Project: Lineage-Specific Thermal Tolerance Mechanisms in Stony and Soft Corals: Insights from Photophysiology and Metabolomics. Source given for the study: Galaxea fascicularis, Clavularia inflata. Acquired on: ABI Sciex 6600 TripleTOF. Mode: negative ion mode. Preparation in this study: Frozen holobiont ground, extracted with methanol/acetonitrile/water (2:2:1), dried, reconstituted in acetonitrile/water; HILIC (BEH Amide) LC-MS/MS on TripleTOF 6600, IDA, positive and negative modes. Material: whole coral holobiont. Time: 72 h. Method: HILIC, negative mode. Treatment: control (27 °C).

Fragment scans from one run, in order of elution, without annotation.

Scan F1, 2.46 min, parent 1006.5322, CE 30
1006.538 999
970.569 13
970.606 8
960.542 8
397.137 5

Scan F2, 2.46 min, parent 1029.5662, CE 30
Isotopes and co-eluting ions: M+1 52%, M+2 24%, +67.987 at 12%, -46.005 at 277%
969.555 999
681.326 658
685.361 400
969.521 333
1006.547 291
397.129 274
667.348 257
699.366 242
1006.515 242
699.329 162

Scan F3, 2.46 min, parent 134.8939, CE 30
99.926 999

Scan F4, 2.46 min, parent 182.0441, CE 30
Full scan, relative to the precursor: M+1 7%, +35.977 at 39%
96.959 999
40.018 285

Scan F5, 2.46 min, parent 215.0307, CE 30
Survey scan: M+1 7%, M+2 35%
59.015 999
74.006 497
136.908 338
107.051 224
136.916 169

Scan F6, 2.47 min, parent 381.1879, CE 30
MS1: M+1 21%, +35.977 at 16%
207.019 999
59.013 667
69.034 577
175.060 230

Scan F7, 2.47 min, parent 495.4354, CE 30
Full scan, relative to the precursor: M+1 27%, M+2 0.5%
283.260 999
211.171 221
437.273 199
459.192 122
281.251 72
229.180 65
477.247 62
211.195 55
346.178 53

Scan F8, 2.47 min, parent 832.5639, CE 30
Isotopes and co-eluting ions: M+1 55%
832.572 999
800.547 191
744.484 88
363.253 16
436.277 8
413.290 8
418.271 8
702.455 7
364.188 6

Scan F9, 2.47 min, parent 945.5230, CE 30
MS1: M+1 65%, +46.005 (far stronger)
945.533 999
633.351 14
885.528 13
942.547 9
909.526 9
943.495 8
655.337 7
397.133 7
909.553 6

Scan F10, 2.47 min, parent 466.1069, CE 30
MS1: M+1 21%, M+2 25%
125.024 999
112.039 419
395.254 331
179.053 279
119.033 227
405.279 126
167.031 108

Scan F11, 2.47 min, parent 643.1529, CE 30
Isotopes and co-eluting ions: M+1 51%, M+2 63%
531.168 999
643.160 884
607.181 617
563.185 60

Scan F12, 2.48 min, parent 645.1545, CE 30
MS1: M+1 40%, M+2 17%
645.159 999
531.164 558
533.165 445
607.185 298
609.183 290
563.196 108
505.184 87
565.206 66
532.166 22
607.148 20

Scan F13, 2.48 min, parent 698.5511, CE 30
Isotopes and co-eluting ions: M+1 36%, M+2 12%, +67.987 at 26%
495.437 999
283.257 81
698.543 59
639.172 47
211.172 43
158.114 42

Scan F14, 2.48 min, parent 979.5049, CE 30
979.513 999
932.528 16
667.311 13
655.330 13
275.208 10
675.479 8
647.331 8

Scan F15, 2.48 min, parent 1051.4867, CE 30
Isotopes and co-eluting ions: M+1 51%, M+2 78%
1045.562 999
1015.508 838
92.927 473
1013.522 377
1015.544 189
94.926 128
1015.455 126
757.304 109
1045.613 85
61.992 52

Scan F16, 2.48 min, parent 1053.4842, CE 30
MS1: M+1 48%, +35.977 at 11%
94.925 999
1017.493 435
1017.468 218
1017.531 218
911.553 206
1053.481 148
92.928 110
119.977 75
94.980 44

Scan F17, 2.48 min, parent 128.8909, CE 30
128.894 999

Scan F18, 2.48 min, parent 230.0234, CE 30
180.034 999
96.959 989

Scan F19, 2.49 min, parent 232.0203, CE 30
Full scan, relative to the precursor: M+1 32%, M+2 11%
180.033 999
98.953 718
96.962 578
182.025 122
57.979 34

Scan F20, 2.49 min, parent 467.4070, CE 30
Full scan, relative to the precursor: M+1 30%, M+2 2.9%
255.235 999
229.182 344
211.171 248
255.222 182

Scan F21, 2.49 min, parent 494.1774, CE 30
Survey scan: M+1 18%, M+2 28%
458.193 999
315.131 675
436.282 361
414.161 281
458.211 222
315.159 184
283.258 175
283.274 58
274.126 57

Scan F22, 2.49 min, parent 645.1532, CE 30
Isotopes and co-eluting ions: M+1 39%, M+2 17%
645.160 999
531.168 514
533.166 408
607.176 246
609.173 195
563.188 42
565.184 38
609.197 35
549.172 28
609.224 22

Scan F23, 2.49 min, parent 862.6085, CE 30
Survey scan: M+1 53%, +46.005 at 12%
830.591 999
774.540 377
778.509 323
830.562 304
531.166 232
774.509 196
448.321 191
645.167 102
466.343 87
533.174 70

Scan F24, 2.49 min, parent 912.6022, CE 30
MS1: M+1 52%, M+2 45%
862.616 999
912.615 434
828.605 63
830.590 57
774.533 33
743.523 31
828.624 30

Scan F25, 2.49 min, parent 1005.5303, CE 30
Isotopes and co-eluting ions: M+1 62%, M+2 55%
1005.534 999
993.528 745

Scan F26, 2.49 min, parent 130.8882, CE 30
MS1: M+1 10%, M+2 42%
130.889 999

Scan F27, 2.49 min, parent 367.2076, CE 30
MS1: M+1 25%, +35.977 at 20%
193.114 999
59.021 460
83.048 328
61.990 189

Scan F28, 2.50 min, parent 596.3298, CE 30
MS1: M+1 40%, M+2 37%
327.228 999
546.339 710
283.239 166
218.101 155
522.394 134
544.605 72
327.269 45

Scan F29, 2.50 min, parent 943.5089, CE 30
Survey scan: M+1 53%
943.514 999
940.481 12
907.539 10
883.547 7
631.357 6
655.340 6
397.125 5

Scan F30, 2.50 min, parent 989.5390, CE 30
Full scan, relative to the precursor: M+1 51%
673.346 999
965.498 618
397.132 306
929.533 199
929.494 184
655.329 134
655.355 88
653.308 88
989.548 82
929.556 60

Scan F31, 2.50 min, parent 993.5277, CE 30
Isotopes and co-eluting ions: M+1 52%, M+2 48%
993.532 999
957.557 7

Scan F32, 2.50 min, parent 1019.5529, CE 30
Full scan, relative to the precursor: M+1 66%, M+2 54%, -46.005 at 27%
1019.550 999
993.537 190
959.565 65
657.339 13
301.214 11
397.134 9
682.353 8
983.578 8
681.338 8
701.360 6

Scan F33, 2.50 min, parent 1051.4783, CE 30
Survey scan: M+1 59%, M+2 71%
1019.556 999
92.927 243
1015.489 181
1019.504 136
959.593 93
1015.531 85
1013.477 43
94.925 37
959.562 31

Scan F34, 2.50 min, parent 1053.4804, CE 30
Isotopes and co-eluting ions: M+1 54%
94.924 999
1017.497 750
1015.515 479
92.928 344
1015.468 180
1017.537 150

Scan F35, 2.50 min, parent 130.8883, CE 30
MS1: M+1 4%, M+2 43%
57.038 999

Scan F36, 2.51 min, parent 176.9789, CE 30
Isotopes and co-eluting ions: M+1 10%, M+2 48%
73.031 999
59.013 674

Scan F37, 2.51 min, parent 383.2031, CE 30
112.032 999
176.048 939

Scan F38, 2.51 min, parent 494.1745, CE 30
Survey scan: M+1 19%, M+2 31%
458.186 999
315.145 737
186.086 311
458.205 311
436.288 303
458.225 178
458.249 178
436.275 130
168.080 81
255.104 66

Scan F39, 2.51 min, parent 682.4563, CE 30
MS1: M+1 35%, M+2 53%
479.404 999
134.073 726
301.216 392
467.417 311
223.176 307
255.230 279
479.422 247
494.355 183
302.214 107
503.392 92

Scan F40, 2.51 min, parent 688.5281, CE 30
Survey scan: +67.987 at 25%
134.074 999
509.461 758
509.438 325
509.491 108

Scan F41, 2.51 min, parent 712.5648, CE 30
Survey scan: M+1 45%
509.457 999
255.231 68
495.436 67
59.017 61

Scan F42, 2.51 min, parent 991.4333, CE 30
931.542 999
699.357 822
655.331 683
397.129 529
673.337 310
275.198 270

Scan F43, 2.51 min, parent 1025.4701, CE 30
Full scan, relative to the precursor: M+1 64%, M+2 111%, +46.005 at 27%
991.518 999
931.518 49
92.927 37
931.567 36
655.341 36
699.370 33

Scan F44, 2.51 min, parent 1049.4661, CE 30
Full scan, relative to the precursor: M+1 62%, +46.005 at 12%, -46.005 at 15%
1013.480 999
92.928 637
1013.506 421
116.925 107

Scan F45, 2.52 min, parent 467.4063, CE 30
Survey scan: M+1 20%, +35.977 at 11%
255.233 999
211.170 125
229.179 90
467.407 56

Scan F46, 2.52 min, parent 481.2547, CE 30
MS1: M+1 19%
245.044 999
253.219 879
255.233 384
283.263 162
422.980 85
225.187 82
152.993 68
211.174 60
153.007 34
125.063 31

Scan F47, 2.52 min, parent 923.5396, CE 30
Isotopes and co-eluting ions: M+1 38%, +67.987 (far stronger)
923.544 999
887.579 28
535.301 19
873.557 12
307.262 11

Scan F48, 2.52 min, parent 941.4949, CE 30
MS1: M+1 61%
941.498 999
923.536 19
905.528 16
397.137 10

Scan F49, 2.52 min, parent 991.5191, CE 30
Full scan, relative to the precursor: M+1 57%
991.522 999
931.545 28
655.331 19
699.357 18
967.523 16
397.132 12
673.343 11
275.201 6
955.544 5

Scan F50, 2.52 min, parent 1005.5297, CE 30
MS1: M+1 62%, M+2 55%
1005.539 999
991.529 225
931.557 13
655.342 10
699.370 9
397.136 8
681.334 7

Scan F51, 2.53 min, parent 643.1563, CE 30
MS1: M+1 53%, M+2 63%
531.166 999
643.160 895
607.185 586
563.189 99

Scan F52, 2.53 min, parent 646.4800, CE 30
532.170 999
608.185 805
534.165 775
610.194 615
643.162 230
533.171 149
531.159 134
564.166 123
134.070 94
564.202 92

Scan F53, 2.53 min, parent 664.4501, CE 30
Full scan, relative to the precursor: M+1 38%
664.457 999
199.134 310
646.451 122
446.303 121
464.306 93
350.172 90
464.326 41
217.142 21

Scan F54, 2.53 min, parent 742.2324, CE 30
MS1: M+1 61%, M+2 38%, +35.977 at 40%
134.047 999
607.180 919
531.164 570
692.470 183
692.411 137
690.411 68
563.190 62
547.139 61
742.235 47

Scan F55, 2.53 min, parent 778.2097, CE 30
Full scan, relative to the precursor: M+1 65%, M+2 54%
643.159 999
607.185 167
728.547 58
134.049 50

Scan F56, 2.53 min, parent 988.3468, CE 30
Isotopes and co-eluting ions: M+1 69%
967.529 999

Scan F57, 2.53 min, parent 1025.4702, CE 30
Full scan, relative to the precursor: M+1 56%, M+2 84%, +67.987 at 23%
92.926 999
989.529 459
989.480 344
94.923 231

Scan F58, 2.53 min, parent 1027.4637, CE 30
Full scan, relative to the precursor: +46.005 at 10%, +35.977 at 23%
991.495 999
94.925 515
92.928 280
991.450 250

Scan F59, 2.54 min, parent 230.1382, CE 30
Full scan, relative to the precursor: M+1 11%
180.027 999
96.959 886
230.136 282
130.082 212

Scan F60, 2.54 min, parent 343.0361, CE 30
201.025 999
157.034 828
59.015 237

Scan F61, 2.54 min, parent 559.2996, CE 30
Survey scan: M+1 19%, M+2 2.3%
559.296 999
331.259 487
509.342 67
227.034 64
152.993 24
467.249 18

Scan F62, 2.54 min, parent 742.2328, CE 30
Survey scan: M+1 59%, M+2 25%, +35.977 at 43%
134.047 999
607.181 665
531.166 397
563.195 95
535.192 92
643.153 89
692.494 66
692.380 53
302.210 35

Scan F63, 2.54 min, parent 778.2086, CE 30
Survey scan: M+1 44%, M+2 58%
643.157 999
607.173 152
742.242 106
763.680 66
760.846 52
762.315 49
757.850 49
760.341 42
761.330 35
531.171 32

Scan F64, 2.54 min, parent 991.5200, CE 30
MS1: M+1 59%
991.518 999
931.545 32
655.328 21
699.359 19
397.131 13
673.341 12
275.200 9
955.542 5
379.123 5

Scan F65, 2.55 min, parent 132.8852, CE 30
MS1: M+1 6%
97.931 999

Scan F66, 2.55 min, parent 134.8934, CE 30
108.039 999
99.925 334
93.027 240
107.037 175
134.895 170
65.015 155
66.016 145
92.027 103
80.027 45

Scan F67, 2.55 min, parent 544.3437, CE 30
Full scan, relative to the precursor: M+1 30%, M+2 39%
494.366 999

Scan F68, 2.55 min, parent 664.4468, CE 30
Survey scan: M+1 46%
664.454 999
199.134 274
646.452 143
464.314 135
217.141 51
646.415 32
464.302 27
180.040 17
140.006 15

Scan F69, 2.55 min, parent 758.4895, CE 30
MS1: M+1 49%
758.499 999
708.487 7
706.418 5
311.181 5

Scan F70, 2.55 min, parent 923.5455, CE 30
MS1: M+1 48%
923.547 999
758.489 20
887.574 18
633.349 12
651.355 5

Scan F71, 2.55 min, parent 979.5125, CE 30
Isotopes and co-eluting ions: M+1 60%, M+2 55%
979.523 999
945.533 141
909.539 7

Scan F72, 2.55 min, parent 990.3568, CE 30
674.344 999
930.540 549
673.345 544
930.509 279
654.324 242
397.134 241
415.141 180
398.130 171
397.114 106
655.318 106

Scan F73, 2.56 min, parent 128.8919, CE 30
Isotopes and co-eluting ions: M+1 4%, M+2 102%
128.896 999

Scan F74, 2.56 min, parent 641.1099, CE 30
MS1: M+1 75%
641.492 999
641.515 91

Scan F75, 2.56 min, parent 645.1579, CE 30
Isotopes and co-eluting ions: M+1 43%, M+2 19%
645.160 999
531.169 559
533.168 522
607.186 371
609.189 326
563.194 52
565.191 39
577.160 21
532.170 17

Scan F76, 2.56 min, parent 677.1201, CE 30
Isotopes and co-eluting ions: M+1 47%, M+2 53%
645.154 999
565.126 701
641.149 632
597.160 443
609.190 299
641.209 115
607.181 112
563.209 108
531.166 105
397.135 90

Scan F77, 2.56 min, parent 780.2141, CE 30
645.160 999
730.570 140
609.183 128
607.174 69
742.226 46
134.044 36

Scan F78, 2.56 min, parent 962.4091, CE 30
397.132 999
645.174 509

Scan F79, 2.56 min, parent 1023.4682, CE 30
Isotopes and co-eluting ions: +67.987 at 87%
92.927 999
1023.466 686
92.931 275
61.986 169

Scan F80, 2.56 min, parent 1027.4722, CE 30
94.926 999
991.496 999
989.506 558
991.481 411
991.466 294
989.432 293
955.508 288
989.475 235
92.927 225
967.500 116

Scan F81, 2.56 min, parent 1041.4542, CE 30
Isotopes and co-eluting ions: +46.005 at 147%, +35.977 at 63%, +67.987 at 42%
967.509 999
130.887 604
108.903 551
110.900 145
969.507 143

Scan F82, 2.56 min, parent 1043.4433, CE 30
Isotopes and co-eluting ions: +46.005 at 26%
1043.441 999
1007.475 368
110.900 366

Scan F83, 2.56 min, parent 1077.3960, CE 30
144.869 999
1041.411 493
1005.456 388
1077.388 100
146.874 74

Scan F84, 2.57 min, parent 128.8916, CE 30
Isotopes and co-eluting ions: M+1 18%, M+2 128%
128.891 999

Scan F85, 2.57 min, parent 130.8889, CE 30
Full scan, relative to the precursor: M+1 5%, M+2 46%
130.888 999

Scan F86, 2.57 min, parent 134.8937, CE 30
108.039 999
99.925 487
93.030 328
134.894 227
107.039 95
65.017 65
92.025 59
66.020 58
66.011 35

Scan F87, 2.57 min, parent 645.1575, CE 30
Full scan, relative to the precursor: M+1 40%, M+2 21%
645.160 999
533.170 517
531.169 515
609.186 337
607.182 295
565.197 51
563.194 48
505.180 23

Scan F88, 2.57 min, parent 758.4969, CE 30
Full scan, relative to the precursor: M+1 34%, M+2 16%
758.495 999
531.163 37
645.166 34
708.474 31
311.181 22
708.502 19
607.186 15
645.137 11
708.419 11
609.163 10

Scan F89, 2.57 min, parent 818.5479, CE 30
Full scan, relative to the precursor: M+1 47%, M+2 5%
784.552 999
818.548 165
786.555 82

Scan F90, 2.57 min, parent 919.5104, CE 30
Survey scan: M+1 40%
919.521 999
784.573 20
883.567 12
397.137 9
607.334 8
655.327 7
379.126 5

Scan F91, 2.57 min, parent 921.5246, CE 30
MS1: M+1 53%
921.534 999
883.535 20
919.558 19
861.561 6
631.333 5

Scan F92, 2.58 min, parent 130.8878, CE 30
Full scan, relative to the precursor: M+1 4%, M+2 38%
130.887 999

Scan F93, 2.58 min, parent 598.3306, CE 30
546.344 999
327.230 773
283.242 398
501.271 359
548.349 268
329.244 249
326.188 83
218.102 68
328.242 55

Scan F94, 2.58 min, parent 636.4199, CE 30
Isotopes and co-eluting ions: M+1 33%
636.423 999
199.131 502
418.266 100
618.416 76
436.285 57
548.357 40
217.144 37
171.101 35
140.013 34
380.178 26

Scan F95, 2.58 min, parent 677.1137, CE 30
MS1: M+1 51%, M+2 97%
677.119 999
641.147 395
565.127 278
636.417 38
597.174 30
639.154 26
597.141 25
537.141 24
583.136 23
569.157 18

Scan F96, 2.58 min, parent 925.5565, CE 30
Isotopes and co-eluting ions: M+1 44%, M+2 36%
925.562 999
889.575 14
397.137 6
887.602 6

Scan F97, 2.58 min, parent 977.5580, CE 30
925.553 999
925.582 969
977.561 871
931.561 334
655.329 204
941.502 183
261.175 161
931.544 121
681.328 104
673.352 103

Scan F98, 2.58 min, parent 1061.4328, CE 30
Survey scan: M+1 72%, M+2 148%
128.893 999
989.489 842
1025.466 476
1025.421 190
967.504 185
150.883 110
124.993 33

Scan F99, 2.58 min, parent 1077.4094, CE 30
144.869 999
1041.422 189
146.865 71

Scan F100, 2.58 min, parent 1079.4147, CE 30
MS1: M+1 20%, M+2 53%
146.869 999
1079.417 417
144.870 382
1043.461 246
1043.438 164
148.863 31
